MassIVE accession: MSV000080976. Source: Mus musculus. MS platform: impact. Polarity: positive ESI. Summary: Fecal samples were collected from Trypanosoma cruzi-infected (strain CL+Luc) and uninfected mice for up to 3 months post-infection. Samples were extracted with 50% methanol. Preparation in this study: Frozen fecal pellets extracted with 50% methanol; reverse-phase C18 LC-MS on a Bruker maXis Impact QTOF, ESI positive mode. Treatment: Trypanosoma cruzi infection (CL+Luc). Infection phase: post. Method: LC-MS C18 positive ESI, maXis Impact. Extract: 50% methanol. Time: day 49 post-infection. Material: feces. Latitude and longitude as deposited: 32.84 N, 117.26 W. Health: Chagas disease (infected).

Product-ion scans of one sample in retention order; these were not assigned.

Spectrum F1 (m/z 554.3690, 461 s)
81.037 [235], 117.096 [797], 123.081 [223], 131.071 [232], 175.136 [362], 233.179 [348], 313.197 [455], 313.281 [313], 331.173 [512], 331.213 [232],
369.339 [275], 389.210 [553], 389.253 [255], 447.257 [443], 505.304 [333], 525.349 [999], 525.856 [510], 526.363 [339]

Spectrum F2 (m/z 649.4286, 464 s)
99.087 [254], 108.091 [284], 117.095 [999], 131.074 [625], 157.127 [359], 175.137 [664], 233.177 [490], 331.215 [293], 429.287 [236], 463.252 [281],
579.335 [356], 613.404 [769], 614.408 [293], 646.470 [236], 647.444 [449]

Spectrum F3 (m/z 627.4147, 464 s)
99.088 [374], 117.097 [999], 131.075 [921], 149.138 [197], 175.136 [350], 317.185 [202], 361.189 [280], 389.245 [202], 419.231 [213], 487.328 [213],
591.397 [633], 591.902 [644], 598.408 [221], 598.893 [267]

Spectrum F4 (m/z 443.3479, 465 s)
107.090 [840], 109.107 [389], 121.108 [485], 123.121 [629], 133.105 [379], 135.122 [413], 147.120 [735], 149.101 [523], 151.082 [538], 163.151 [408],
165.094 [620], 167.072 [471], 175.151 [663], 189.169 [480], 191.110 [999], 215.181 [576], 229.201 [538]

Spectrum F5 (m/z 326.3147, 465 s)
69.075 [103], 79.060 [116], 81.076 [253], 83.092 [353], 93.075 [349], 95.091 [305], 96.095 [89], 97.107 [165], 107.090 [203], 109.105 [184],
121.106 [314], 123.123 [94], 135.122 [470], 149.138 [136], 163.153 [75], 308.298 [999], 309.283 [688], 310.292 [89]

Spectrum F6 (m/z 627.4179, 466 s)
99.084 [264], 103.044 [478], 117.095 [999], 131.076 [274], 157.106 [232], 157.126 [238], 175.139 [691], 186.128 [357], 233.180 [385], 348.289 [288],
361.187 [414], 389.250 [295], 419.222 [286], 535.312 [320], 591.392 [264], 593.357 [325], 598.401 [331], 598.901 [268]

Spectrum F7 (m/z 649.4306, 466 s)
103.045 [568], 117.098 [999], 131.076 [570], 157.110 [283], 157.127 [265], 175.135 [678], 313.205 [368], 331.210 [422], 347.171 [334], 371.247 [312],
389.253 [364], 447.288 [312], 463.250 [395], 521.288 [370], 620.409 [334], 620.925 [254], 637.375 [617], 647.429 [301]

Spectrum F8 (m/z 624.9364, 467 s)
103.044 [45], 115.080 [41], 117.095 [204], 157.108 [42], 157.128 [44], 175.137 [133], 233.181 [53], 389.252 [44], 419.228 [57], 477.269 [48],
477.990 [76], 540.007 [85], 593.348 [63], 598.407 [68], 598.902 [61], 621.415 [41], 622.031 [999], 623.035 [204]

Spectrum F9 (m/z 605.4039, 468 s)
87.051 [103], 99.084 [107], 103.044 [172], 117.095 [348], 118.100 [125], 131.074 [115], 157.105 [136], 157.127 [147], 165.094 [999], 166.096 [105],
175.136 [257], 233.177 [156], 313.203 [96], 375.201 [141], 431.386 [103], 433.239 [130], 576.383 [98], 603.414 [157]

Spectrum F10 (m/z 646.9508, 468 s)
103.045 [444], 117.096 [928], 131.074 [316], 157.128 [349], 175.137 [785], 233.182 [389], 389.255 [377], 405.214 [278], 463.254 [475], 471.383 [956],
472.389 [290], 620.413 [358], 620.909 [254], 637.381 [391], 643.429 [999], 643.926 [570], 644.431 [472], 645.398 [285]

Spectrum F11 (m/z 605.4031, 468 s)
87.048 [92], 99.085 [146], 103.043 [144], 115.081 [83], 117.094 [234], 165.096 [999], 166.097 [110], 175.137 [228], 255.163 [119], 317.161 [81],
375.200 [127], 433.243 [121], 447.291 [90], 491.288 [115], 569.377 [81], 576.380 [109], 576.892 [86], 602.370 [80]

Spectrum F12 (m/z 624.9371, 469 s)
87.049 [52], 103.044 [50], 117.096 [169], 157.127 [53], 175.137 [122], 331.209 [43], 361.189 [72], 371.238 [39], 419.231 [52], 477.267 [75],
477.991 [43], 535.313 [54], 540.008 [123], 593.354 [52], 621.418 [106], 621.922 [100], 622.030 [999], 623.029 [160]

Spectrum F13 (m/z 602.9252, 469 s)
99.085 [297], 103.044 [349], 115.080 [290], 117.095 [999], 157.126 [325], 161.084 [284], 165.094 [754], 175.138 [845], 233.178 [343], 317.165 [286],
375.201 [555], 389.251 [457], 433.241 [663], 491.282 [420], 549.321 [464], 576.385 [561], 576.891 [390], 599.906 [310]

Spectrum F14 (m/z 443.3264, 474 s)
93.073 [49], 95.091 [89], 119.090 [40], 121.104 [48], 135.121 [48], 147.120 [42], 149.100 [238], 149.136 [43], 151.080 [999], 152.085 [116],
165.094 [104], 177.095 [70], 191.110 [450], 192.115 [84], 205.128 [189], 206.129 [55], 223.172 [49], 237.192 [45]

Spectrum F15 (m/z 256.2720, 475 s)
83.090 [149], 88.081 [961], 102.095 [999], 116.113 [338], 130.128 [323], 186.192 [166]

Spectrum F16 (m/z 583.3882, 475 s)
117.064 [217], 117.078 [253], 117.097 [336], 175.099 [253], 175.135 [303], 186.128 [202], 301.156 [331], 313.203 [432], 331.179 [442], 371.205 [215],
389.218 [999], 447.255 [625], 448.267 [215], 505.293 [240], 554.373 [908], 554.879 [556], 563.345 [374], 564.347 [205]

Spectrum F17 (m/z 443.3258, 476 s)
109.105 [85], 119.088 [36], 121.106 [36], 135.124 [45], 149.100 [103], 149.137 [51], 151.080 [999], 152.085 [90], 163.118 [34], 165.095 [83],
177.096 [163], 191.112 [325], 192.110 [53], 205.126 [270], 237.189 [56]

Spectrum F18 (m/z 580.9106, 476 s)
83.091 [299], 117.095 [426], 145.091 [443], 301.158 [342], 331.174 [267], 389.214 [371], 447.252 [309], 487.329 [270], 505.304 [319], 554.376 [999],
554.873 [660], 563.344 [459]

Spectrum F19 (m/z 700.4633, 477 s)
99.086 [149], 117.096 [999], 131.074 [154], 175.136 [876], 186.127 [277], 233.178 [378], 235.121 [140], 255.162 [156], 313.204 [224], 331.209 [179],
389.251 [229], 447.298 [161], 449.237 [230], 507.277 [227], 623.362 [215], 671.451 [348], 671.951 [161], 681.403 [336]

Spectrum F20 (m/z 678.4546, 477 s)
87.049 [220], 103.044 [281], 108.090 [234], 115.079 [159], 117.097 [999], 131.076 [211], 157.128 [360], 175.137 [450], 186.127 [244], 233.177 [383],
313.197 [185], 405.209 [239], 463.254 [181], 521.289 [134], 637.383 [223], 642.420 [142], 649.435 [215], 675.442 [147]

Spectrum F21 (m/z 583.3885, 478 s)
117.095 [527], 131.073 [509], 145.092 [495], 307.080 [439], 313.196 [393], 339.293 [352], 389.218 [541], 447.258 [463], 464.296 [430], 505.298 [458],
554.377 [999]

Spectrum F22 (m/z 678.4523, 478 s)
99.085 [343], 103.044 [375], 117.097 [999], 175.136 [916], 186.128 [468], 191.096 [188], 215.149 [259], 233.179 [294], 347.166 [214], 389.255 [259],
405.215 [448], 463.250 [362], 521.297 [193], 579.330 [201], 637.379 [189], 649.431 [409], 649.944 [237], 676.433 [193]

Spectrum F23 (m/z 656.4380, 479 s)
99.086 [260], 115.081 [283], 117.096 [999], 157.127 [569], 175.137 [496], 186.128 [276], 215.152 [293], 233.178 [425], 313.201 [267], 361.187 [273],
371.240 [240], 389.255 [236], 419.228 [436], 535.305 [311], 593.354 [451], 627.418 [265], 627.924 [256], 651.393 [362]

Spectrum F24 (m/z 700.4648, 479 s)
81.038 [290], 103.043 [370], 117.096 [999], 157.126 [296], 175.136 [911], 184.080 [311], 186.126 [385], 215.151 [316], 233.178 [727], 255.162 [279],
313.200 [290], 333.155 [601], 391.200 [474], 449.231 [428], 507.280 [437], 565.319 [465], 671.456 [383], 681.405 [545]

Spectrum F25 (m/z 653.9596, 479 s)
87.050 [191], 103.044 [399], 117.096 [999], 157.125 [311], 175.137 [779], 186.131 [201], 233.177 [375], 313.201 [240], 361.188 [323], 389.253 [335],
419.219 [176], 477.264 [268], 535.306 [318], 593.353 [441], 627.424 [164], 650.427 [213], 651.393 [276], 652.395 [173]

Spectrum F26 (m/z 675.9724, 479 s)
87.051 [261], 99.085 [266], 103.044 [405], 117.096 [999], 131.075 [199], 133.091 [211], 157.108 [269], 175.137 [858], 233.179 [488], 347.170 [290],
371.242 [232], 389.256 [277], 405.210 [341], 463.249 [312], 521.298 [207], 637.373 [330], 649.435 [388], 672.452 [605]

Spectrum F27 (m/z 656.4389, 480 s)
99.086 [192], 103.043 [332], 108.092 [193], 117.096 [999], 175.136 [484], 186.128 [202], 205.110 [234], 233.181 [406], 361.186 [245], 371.241 [199],
389.248 [178], 419.225 [520], 505.336 [215], 536.317 [238], 593.352 [255], 627.416 [199], 627.924 [233], 651.392 [288]

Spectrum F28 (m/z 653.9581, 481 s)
87.050 [224], 99.085 [248], 103.043 [220], 117.095 [999], 157.109 [239], 157.127 [185], 175.136 [637], 186.127 [227], 233.175 [247], 255.157 [168],
313.199 [233], 389.249 [197], 419.232 [366], 477.270 [358], 593.351 [305], 627.417 [281], 627.925 [202], 651.401 [410]

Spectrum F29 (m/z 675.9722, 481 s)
103.044 [360], 115.081 [282], 117.097 [868], 157.107 [319], 157.128 [332], 163.102 [218], 175.137 [686], 186.128 [485], 233.178 [464], 389.255 [255],
405.213 [402], 463.254 [360], 637.377 [390], 649.439 [278], 649.939 [261], 672.448 [999], 672.951 [684], 673.453 [309]

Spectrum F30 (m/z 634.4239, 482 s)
103.044 [486], 115.082 [294], 117.096 [999], 157.108 [250], 157.125 [222], 175.136 [659], 186.129 [374], 331.210 [240], 375.202 [423], 389.255 [242],
433.240 [412], 434.241 [215], 491.288 [364], 549.324 [301], 605.406 [408], 605.901 [320], 606.416 [226], 607.371 [528]

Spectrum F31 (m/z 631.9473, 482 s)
99.084 [392], 103.044 [661], 108.092 [535], 117.096 [902], 175.137 [999], 186.127 [436], 233.180 [478], 255.159 [261], 314.208 [223], 375.200 [370],
389.255 [259], 433.243 [587], 491.286 [344], 605.405 [639], 605.905 [273], 607.363 [446], 628.431 [348], 628.917 [239]

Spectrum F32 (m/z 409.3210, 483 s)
95.089 [46], 109.105 [82], 113.004 [128], 121.107 [50], 147.119 [74], 149.102 [90], 151.080 [999], 152.083 [97], 161.136 [75], 169.033 [45],
191.109 [161], 203.183 [70], 205.127 [99]

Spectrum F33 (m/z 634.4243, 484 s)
87.050 [213], 115.079 [305], 117.096 [999], 131.075 [298], 157.110 [273], 175.137 [523], 186.126 [313], 371.240 [246], 375.201 [346], 389.255 [365],
433.238 [553], 447.295 [250], 491.282 [416], 549.326 [390], 605.405 [385], 605.903 [325], 607.364 [443], 631.417 [235]

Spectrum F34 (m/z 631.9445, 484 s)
99.086 [333], 103.044 [440], 115.080 [447], 117.096 [999], 157.126 [463], 175.136 [844], 255.159 [359], 317.160 [338], 375.199 [468], 389.257 [302],
433.243 [417], 447.296 [427], 491.279 [458], 549.325 [374], 605.406 [452], 607.371 [391], 628.424 [834], 628.927 [348]

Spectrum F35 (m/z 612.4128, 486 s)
87.049 [354], 99.085 [374], 117.094 [953], 175.138 [671], 184.079 [320], 233.176 [426], 279.238 [409], 313.203 [389], 389.215 [354], 389.253 [308],
447.256 [567], 447.290 [403], 505.298 [397], 505.339 [380], 583.401 [999], 583.896 [746], 584.398 [602], 609.352 [351]

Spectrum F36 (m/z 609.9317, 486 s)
99.084 [247], 117.059 [486], 117.096 [999], 175.103 [207], 175.138 [584], 233.176 [474], 279.234 [242], 313.202 [210], 331.211 [370], 389.216 [483],
389.254 [249], 447.265 [318], 505.297 [368], 583.400 [841], 583.897 [476], 606.419 [274], 607.375 [192]

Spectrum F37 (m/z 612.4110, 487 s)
81.037 [209], 99.087 [189], 117.058 [578], 117.096 [999], 131.073 [194], 157.127 [282], 175.136 [467], 184.081 [280], 279.237 [257], 313.197 [275],
331.211 [227], 351.177 [200], 389.214 [392], 447.258 [526], 563.334 [275], 583.397 [837], 583.903 [599], 584.400 [366]

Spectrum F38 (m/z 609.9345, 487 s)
87.050 [296], 99.085 [271], 117.060 [520], 117.096 [808], 157.127 [336], 175.136 [481], 186.127 [259], 331.175 [266], 331.212 [273], 389.217 [383],
389.252 [329], 429.290 [296], 447.265 [635], 505.311 [544], 563.343 [539], 583.399 [999], 583.900 [691], 606.396 [282]

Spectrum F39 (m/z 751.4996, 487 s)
99.086 [283], 103.044 [204], 115.081 [202], 117.096 [999], 175.135 [624], 180.091 [269], 186.130 [328], 233.179 [204], 313.200 [318], 319.140 [202],
389.253 [200], 447.298 [350], 493.271 [263], 505.336 [177], 609.347 [175], 667.394 [220], 711.954 [332], 748.489 [188]

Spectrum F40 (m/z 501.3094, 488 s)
481.332 [27], 498.368 [21], 499.204 [20], 499.342 [999]

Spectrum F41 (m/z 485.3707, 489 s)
321.280 [999], 322.290 [188], 482.262 [202], 482.370 [349], 483.277 [75], 483.347 [400], 483.384 [684]

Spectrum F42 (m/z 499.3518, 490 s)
87.050 [261], 481.326 [319], 497.260 [279], 497.362 [999]

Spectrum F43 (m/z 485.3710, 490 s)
321.279 [132], 322.282 [41], 331.272 [21], 399.324 [43], 400.330 [20], 482.259 [90], 482.371 [83], 483.216 [21], 483.267 [61], 483.381 [999]

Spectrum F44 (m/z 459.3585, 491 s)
107.090 [64], 109.103 [58], 121.106 [54], 123.122 [90], 135.122 [69], 149.100 [76], 149.137 [60], 159.122 [50], 163.114 [116], 165.094 [999],
166.098 [105], 175.115 [55], 197.085 [156], 203.115 [51], 203.184 [58], 205.125 [179], 457.281 [148], 457.352 [285]

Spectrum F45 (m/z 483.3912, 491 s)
165.095 [24], 262.193 [29], 321.279 [83], 331.267 [33], 395.289 [27], 399.324 [101], 400.329 [31], 451.360 [39], 480.270 [27], 480.319 [63],
481.259 [450], 481.367 [999]

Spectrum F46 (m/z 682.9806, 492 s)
99.085 [228], 103.044 [300], 108.092 [313], 115.080 [228], 117.096 [999], 157.127 [392], 175.136 [782], 186.128 [218], 233.178 [443], 331.211 [259],
361.187 [260], 389.252 [228], 419.225 [340], 447.293 [309], 477.272 [231], 535.308 [319], 651.397 [383], 679.444 [275]

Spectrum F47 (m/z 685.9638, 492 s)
99.088 [351], 103.044 [999], 108.092 [328], 117.096 [659], 157.108 [351], 175.137 [829], 233.177 [452], 313.200 [342], 361.186 [412], 371.243 [335],
419.228 [436], 447.293 [392], 477.271 [465], 505.341 [396], 535.307 [571], 593.346 [398], 651.396 [704], 656.441 [479]

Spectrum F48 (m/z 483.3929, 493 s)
321.279 [175], 399.325 [113], 400.322 [47], 453.372 [82], 454.376 [53], 465.374 [54], 480.321 [65], 481.258 [574], 481.366 [999]

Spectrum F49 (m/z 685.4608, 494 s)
99.085 [354], 103.043 [299], 115.080 [251], 117.096 [999], 157.110 [403], 157.125 [335], 175.137 [649], 186.126 [491], 233.180 [544], 361.186 [406],
371.241 [277], 389.254 [286], 419.229 [272], 477.268 [420], 505.333 [244], 535.308 [495], 593.352 [294], 651.398 [583]

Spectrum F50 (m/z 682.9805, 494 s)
103.043 [447], 117.096 [999], 157.107 [222], 157.127 [409], 175.137 [683], 205.113 [259], 233.178 [489], 313.204 [293], 361.185 [279], 371.242 [235],
389.255 [259], 419.225 [371], 447.293 [250], 477.267 [310], 535.310 [354], 593.353 [414], 651.391 [266], 679.455 [403]

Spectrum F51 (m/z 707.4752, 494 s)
87.050 [344], 103.044 [454], 117.096 [999], 133.091 [285], 157.107 [535], 157.126 [564], 175.136 [648], 186.129 [395], 233.175 [646], 313.197 [346],
331.216 [358], 389.250 [388], 405.206 [371], 447.295 [542], 579.336 [297], 580.337 [361], 678.955 [449], 695.416 [537]

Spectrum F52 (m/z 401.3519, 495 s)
95.090 [98], 97.070 [670], 109.070 [999], 109.107 [92], 110.073 [82], 121.106 [88], 123.085 [156], 133.106 [85], 135.120 [84], 147.121 [80],
149.137 [79], 159.121 [80], 161.137 [78], 177.130 [85], 271.208 [73], 299.241 [169], 383.333 [253], 384.337 [80]

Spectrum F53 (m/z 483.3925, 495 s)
310.320 [73], 321.280 [70], 322.282 [61], 399.325 [61], 423.326 [62], 453.370 [97], 481.260 [173], 481.366 [999]

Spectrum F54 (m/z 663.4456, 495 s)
103.045 [618], 117.095 [999], 157.108 [259], 157.129 [266], 175.136 [528], 186.127 [338], 233.180 [427], 331.215 [259], 375.204 [412], 389.249 [437],
433.244 [600], 491.284 [536], 549.323 [600], 563.372 [288], 607.372 [401], 634.430 [397], 634.938 [276], 661.455 [286]

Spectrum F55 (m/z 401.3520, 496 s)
95.090 [79], 97.070 [653], 107.091 [62], 109.069 [999], 109.106 [87], 110.073 [94], 121.106 [92], 123.085 [163], 133.106 [87], 135.121 [97],
147.121 [78], 149.137 [62], 159.121 [65], 177.131 [96], 299.240 [121], 365.324 [69], 383.334 [210], 384.336 [62]

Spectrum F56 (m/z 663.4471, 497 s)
99.086 [381], 103.043 [584], 117.096 [999], 157.126 [370], 175.138 [685], 233.176 [514], 313.204 [310], 317.163 [306], 331.210 [266], 375.200 [454],
389.258 [387], 433.240 [325], 447.295 [240], 491.284 [294], 549.329 [320], 607.366 [333], 634.420 [250], 661.434 [272]

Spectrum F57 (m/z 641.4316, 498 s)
117.059 [359], 117.095 [999], 131.073 [362], 157.108 [265], 157.126 [331], 175.099 [265], 175.137 [900], 233.180 [620], 313.200 [322], 331.172 [329],
371.244 [260], 389.252 [410], 447.257 [414], 563.338 [269], 581.375 [309], 612.415 [479], 612.924 [396], 621.383 [511]

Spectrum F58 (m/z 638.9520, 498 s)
87.048 [260], 117.060 [397], 117.095 [852], 157.109 [406], 175.136 [999], 233.177 [401], 331.175 [331], 389.217 [647], 389.251 [258], 447.260 [267],
447.292 [329], 505.306 [452], 563.352 [327], 581.715 [318], 612.408 [429], 612.909 [438], 621.402 [431], 635.408 [284]

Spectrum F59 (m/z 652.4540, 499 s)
87.048 [305], 103.046 [400], 115.080 [271], 117.094 [999], 137.111 [199], 157.128 [364], 175.137 [441], 233.175 [271], 433.243 [374], 447.294 [346],
593.375 [201], 607.369 [302], 648.908 [266], 649.405 [434], 649.904 [212], 650.074 [493], 650.409 [816]

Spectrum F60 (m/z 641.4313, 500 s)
117.060 [539], 117.095 [999], 157.109 [418], 175.135 [901], 186.129 [570], 255.161 [318], 313.198 [379], 331.213 [537], 371.239 [382], 389.223 [813],
447.258 [692], 447.300 [514], 505.300 [604], 563.343 [929], 612.417 [983], 612.925 [828], 613.422 [403], 621.389 [617]

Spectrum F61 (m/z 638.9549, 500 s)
99.086 [357], 117.059 [392], 117.096 [999], 157.129 [411], 175.137 [400], 186.128 [402], 313.201 [186], 331.213 [218], 389.220 [428], 389.252 [402],
447.258 [572], 448.260 [213], 505.297 [354], 563.344 [362], 612.411 [355], 612.916 [589], 621.382 [261], 635.432 [504]

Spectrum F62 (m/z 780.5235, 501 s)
87.048 [366], 99.086 [301], 103.044 [307], 108.091 [483], 115.080 [483], 117.095 [988], 157.108 [393], 157.128 [432], 175.138 [999], 186.127 [461],
233.177 [362], 389.258 [265], 447.292 [283], 551.303 [263], 609.349 [402], 667.383 [395], 725.428 [509], 778.528 [274]

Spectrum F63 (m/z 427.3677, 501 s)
83.091 [50], 93.075 [63], 135.123 [49], 149.101 [160], 151.080 [51], 165.095 [999], 166.101 [112], 177.096 [66], 187.117 [70], 191.111 [109],
203.109 [70], 205.125 [100], 206.127 [51], 216.121 [40], 217.124 [39], 231.144 [43], 245.155 [41], 275.202 [40]

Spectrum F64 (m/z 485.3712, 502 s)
482.370 [239], 483.304 [209], 483.384 [999]

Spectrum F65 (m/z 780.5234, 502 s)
99.085 [266], 115.079 [218], 117.096 [999], 133.092 [192], 175.137 [532], 186.130 [250], 215.151 [162], 233.175 [273], 313.195 [245], 331.212 [184],
377.182 [206], 389.256 [339], 447.297 [204], 493.263 [255], 505.340 [202], 551.304 [206], 725.436 [197], 726.443 [172]

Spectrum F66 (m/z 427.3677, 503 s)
109.107 [48], 137.100 [72], 139.078 [67], 149.101 [191], 163.116 [66], 165.096 [999], 166.099 [145], 175.115 [68], 177.094 [129], 189.090 [44],
189.130 [44], 191.110 [76], 201.131 [41], 203.112 [89], 205.126 [212], 219.145 [47], 231.142 [42], 233.155 [43]

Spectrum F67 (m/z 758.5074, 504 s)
99.086 [205], 115.079 [220], 117.095 [825], 157.108 [258], 157.128 [257], 158.079 [260], 175.137 [999], 186.128 [224], 233.179 [321], 331.213 [346],
333.151 [220], 447.301 [210], 505.336 [192], 507.277 [292], 565.323 [307], 623.369 [313], 681.403 [266], 739.443 [251]

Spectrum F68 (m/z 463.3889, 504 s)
83.092 [81], 109.106 [63], 149.100 [160], 149.138 [50], 163.118 [98], 165.095 [999], 166.098 [143], 177.095 [116], 189.095 [63], 191.110 [136],
201.130 [54], 203.111 [128], 203.148 [84], 205.127 [199], 219.142 [116], 231.141 [72], 427.359 [187], 428.357 [57]

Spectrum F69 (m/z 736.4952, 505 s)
99.085 [264], 103.044 [295], 115.082 [195], 117.096 [999], 157.107 [195], 157.126 [219], 175.137 [650], 186.129 [249], 215.150 [186], 233.177 [448],
313.205 [207], 347.172 [206], 389.254 [260], 405.212 [349], 447.289 [190], 579.336 [234], 637.377 [351], 695.423 [281]

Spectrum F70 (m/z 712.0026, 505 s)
108.091 [284], 115.080 [290], 117.097 [999], 157.106 [246], 175.136 [834], 186.130 [316], 215.149 [228], 233.178 [385], 331.213 [311], 361.184 [267],
389.255 [319], 419.230 [280], 477.269 [310], 535.309 [274], 593.351 [472], 651.403 [289], 709.440 [293], 710.442 [243]

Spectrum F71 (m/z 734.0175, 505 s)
103.043 [294], 117.096 [999], 157.126 [376], 175.137 [645], 186.128 [372], 233.178 [319], 313.200 [168], 347.169 [320], 389.255 [205], 405.214 [239],
447.293 [206], 505.339 [187], 521.291 [158], 579.337 [246], 580.339 [175], 637.379 [253], 695.420 [220], 730.490 [324]

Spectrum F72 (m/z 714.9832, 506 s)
103.045 [370], 115.080 [306], 117.095 [999], 157.109 [403], 157.126 [280], 175.137 [960], 186.130 [506], 233.178 [472], 313.202 [389], 361.189 [316],
389.253 [355], 419.228 [453], 420.233 [225], 447.294 [318], 477.272 [373], 535.309 [407], 651.393 [455], 709.426 [314]

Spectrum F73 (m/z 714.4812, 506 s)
99.086 [437], 103.045 [332], 115.080 [296], 117.096 [999], 157.110 [296], 157.122 [308], 175.136 [868], 186.129 [545], 233.178 [424], 313.201 [318],
331.210 [356], 389.254 [503], 419.230 [296], 447.297 [429], 477.267 [469], 593.352 [389], 651.394 [376], 709.439 [516]

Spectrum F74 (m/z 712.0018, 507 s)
103.043 [268], 108.091 [270], 115.082 [285], 117.096 [886], 157.108 [415], 157.127 [331], 175.137 [999], 186.129 [276], 233.178 [402], 361.186 [263],
389.251 [427], 419.227 [411], 447.293 [469], 477.268 [402], 593.352 [403], 651.394 [328], 652.398 [272], 709.445 [482]
